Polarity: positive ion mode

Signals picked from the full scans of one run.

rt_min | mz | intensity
15.14 | 630.540 | 2.5e1
15.14 | 480.423 | 2.2e1
15.14 | 676.628 | 1.9e1
15.14 | 530.436 | 1.9e1
15.14 | 492.421 | 1.7e1
15.14 | 709.061 | 1.6e1
15.14 | 598.580 | 1.5e1
15.15 | 561.493 | 2.4e1
15.15 | 658.568 | 2.1e1
15.15 | 636.591 | 4.3e1
15.15 | 534.466 | 4.0e1
15.15 | 539.161 | 3.1e1
15.15 | 156.991 | 2.2e1
15.15 | 682.096 | 2.1e1
15.16 | 142.991 | 4.9e1
15.16 | 284.898 | 3.9e1
15.16 | 465.229 | 2.8e1
15.16 | 635.577 | 2.1e1
15.17 | 576.513 | 4.1e1
15.17 | 648.583 | 3.8e1
15.17 | 512.491 | 3.1e1
15.17 | 607.560 | 2.7e1
15.17 | 545.164 | 1.5e1
15.18 | 485.259 | 5.8e1
15.18 | 610.567 | 3.2e1
15.18 | 110.022 | 3.1e1
15.18 | 631.540 | 1.9e1
15.18 | 674.593 | 1.8e1
15.19 | 617.374 | 3.3e1
15.19 | 546.469 | 3.0e1
15.19 | 596.558 | 2.9e1
15.19 | 304.960 | 2.8e1
15.19 | 516.307 | 2.4e1
15.19 | 715.126 | 2.0e1
15.19 | 645.543 | 1.8e1
15.19 | 470.442 | 1.8e1
15.19 | 587.495 | 1.8e1
15.19 | 603.517 | 1.6e1
15.20 | 628.549 | 2.1e1
15.20 | 866.453 | 1.6e1
15.20 | 113.522 | 1.5e1
15.20 | 871.424 | 5.9e1
15.20 | 543.164 | 5.8e1
15.20 | 117.964 | 3.0e1
15.20 | 138.979 | 3.0e1
15.20 | 567.524 | 2.0e1
15.20 | 668.547 | 1.6e1
15.20 | 521.446 | 1.5e1
15.21 | 578.516 | 4.1e1
15.21 | 580.161 | 3.5e1
15.21 | 581.541 | 2.7e1
15.21 | 647.587 | 1.8e1
15.21 | 102.510 | 1.6e1
15.21 | 456.426 | 1.6e1
15.22 | 594.543 | 4.7e1
15.22 | 620.571 | 3.8e1
15.22 | 484.449 | 1.9e1
15.22 | 497.456 | 1.6e1
15.22 | 687.081 | 1.6e1
15.23 | 592.213 | 4.8e1
15.23 | 144.982 | 4.8e1
15.23 | 546.459 | 3.6e1
15.23 | 532.449 | 3.4e1
15.23 | 624.583 | 3.1e1
15.23 | 482.439 | 2.8e1
15.23 | 605.529 | 2.4e1
15.23 | 558.453 | 2.1e1
15.24 | 829.434 | 3.5e1
15.24 | 591.520 | 2.1e1
15.24 | 140.959 | 1.6e1
15.25 | 314.263 | 6.3e1
15.25 | 522.465 | 5.4e1
15.25 | 576.498 | 5.0e1
15.25 | 562.493 | 4.7e1
15.25 | 223.983 | 4.2e1
15.25 | 604.535 | 4.1e1
15.25 | 101.014 | 3.6e1
15.25 | 607.545 | 2.7e1
15.25 | 338.328 | 2.1e1
15.25 | 243.880 | 8.2e1
15.25 | 467.244 | 6.1e1
15.26 | 552.506 | 5.1e1
15.26 | 616.534 | 3.1e1
15.26 | 633.552 | 2.0e1
15.26 | 700.602 | 1.8e1
15.27 | 113.967 | 2.1e1
15.28 | 182.963 | 6.4e1
15.28 | 646.569 | 3.7e1
15.28 | 623.574 | 2.6e1
15.29 | 536.475 | 5.9e1
15.29 | 471.296 | 5.3e1
15.29 | 508.451 | 4.8e1
15.29 | 592.535 | 4.2e1
15.29 | 138.984 | 3.4e1
15.29 | 991.445 | 2.9e1
15.29 | 647.587 | 1.8e1
15.30 | 165.989 | 4.8e1
15.30 | 620.562 | 4.5e1
15.30 | 563.500 | 3.3e1
15.30 | 494.448 | 3.1e1
